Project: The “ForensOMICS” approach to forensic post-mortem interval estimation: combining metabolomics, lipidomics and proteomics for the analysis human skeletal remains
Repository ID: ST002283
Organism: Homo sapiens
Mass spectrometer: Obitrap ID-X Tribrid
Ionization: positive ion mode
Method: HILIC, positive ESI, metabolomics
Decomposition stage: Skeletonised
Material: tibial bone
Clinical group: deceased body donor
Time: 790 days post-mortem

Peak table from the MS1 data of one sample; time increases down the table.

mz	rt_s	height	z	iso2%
240.1796	480	8.3e4	-	-
111.0912	480	8.1e4	-	-
493.9834	480	7.8e4	-	-
284.2057	480	7.5e4	-	-
592.4175	480	7.2e4	-	-
399.1979	480	7.1e4	-	-
550.4172	480	7.0e4	-	-
880.6134	480	6.4e4	-	-
644.4073	480	6.3e4	-	-
127.0860	480	6.3e4	-	-
721.5044	480	6.2e4	-	-
263.1380	480	5.7e4	-	-
629.4687	480	5.7e4	-	-
583.0735	480	5.5e4	-	-
393.2091	480	5.4e4	-	-
815.0747	480	5.3e4	-	-
169.1692	480	5.2e4	-	-
902.6260	480	5.0e4	-	-
710.4468	480	5.0e4	-	-
378.3571	480	4.9e4	-	-
697.4386	480	4.8e4	-	-
464.3723	480	4.5e4	-	-
844.0815	480	4.4e4	-	-
480.4243	480	4.3e4	-	-
285.1911	480	4.2e4	-	-
607.4560	480	4.2e4	-	-
332.3301	480	4.2e4	-	-
701.3555	480	4.2e4	-	-
864.0370	480	4.1e4	-	-
216.1699	480	4.1e4	-	-
626.0610	480	4.1e4	-	-
673.4950	480	4.1e4	2	-
514.3890	480	4.1e4	-	-
708.5091	482	4.8e4	1	-
636.4436	482	4.7e4	-	-
129.1017	482	7.6e4	-	-
722.5078	482	3.9e4	-	-
140.0812	483	1.2e5	-	-
123.0548	483	9.3e4	-	-
521.7707	483	4.0e4	-	-
184.9848	484	1.8e5	-	-
303.8826	484	1.3e5	-	-
306.8912	484	9.2e4	-	-
143.9584	484	7.9e4	-	-
186.9802	484	7.3e4	-	-
696.3651	485	7.3e4	-	-
570.2863	485	7.2e4	-	-
387.1868	485	6.4e4	-	-
468.2804	485	6.2e4	-	-
538.0091	485	6.1e4	-	-
552.6843	485	6.1e4	-	-
735.9827	485	5.9e4	-	-
317.1807	485	5.8e4	-	-
247.1100	485	5.4e4	-	-
269.1711	485	5.2e4	-	-
153.0652	485	5.1e4	-	-
621.7683	485	5.0e4	-	-
682.9967	485	4.4e4	-	-
680.4778	485	4.4e4	-	-
533.2335	485	4.3e4	-	-
496.2500	485	4.1e4	-	-
506.3911	485	4.1e4	-	-
589.2598	485	4.0e4	-	-
771.2451	485	4.0e4	-	-
365.1565	486	2.1e5	-	-
453.2087	486	2.0e5	-	-
682.4952	486	1.8e5	-	-
497.2345	486	1.8e5	-	-
541.2602	486	1.5e5	1	-
120.0802	486	1.4e5	-	-
585.2863	486	1.2e5	1	-
321.1299	486	1.1e5	-	-
647.9311	486	9.2e4	-	-
271.1754	486	8.4e4	-	-
691.9573	486	7.6e4	2	-
879.6089	486	7.3e4	-	-
624.4532	486	7.3e4	-	-
607.0927	486	7.2e4	-	-
625.9183	486	6.9e4	-	-
669.9448	486	6.7e4	2	-
330.2123	486	6.6e4	-	-
410.2026	486	6.6e4	-	-
713.9707	486	6.5e4	2	-
756.5315	486	6.0e4	-	-
822.0690	486	5.9e4	-	-
757.9959	486	5.6e4	-	-
410.1861	486	5.2e4	-	-
925.6199	486	5.1e4	-	-
765.9928	486	5.0e4	-	-
717.3647	486	5.0e4	-	-
616.9579	486	5.0e4	-	-
837.5658	486	4.9e4	-	-
780.0088	486	4.8e4	2	-
355.1367	486	4.5e4	-	-
622.4387	486	4.5e4	-	-
567.6937	486	4.5e4	-	-
843.5804	486	4.4e4	-	-
126.0656	487	6.3e4	-	-
166.0856	487	2.4e5	-	-
384.1872	487	1.0e5	-	-
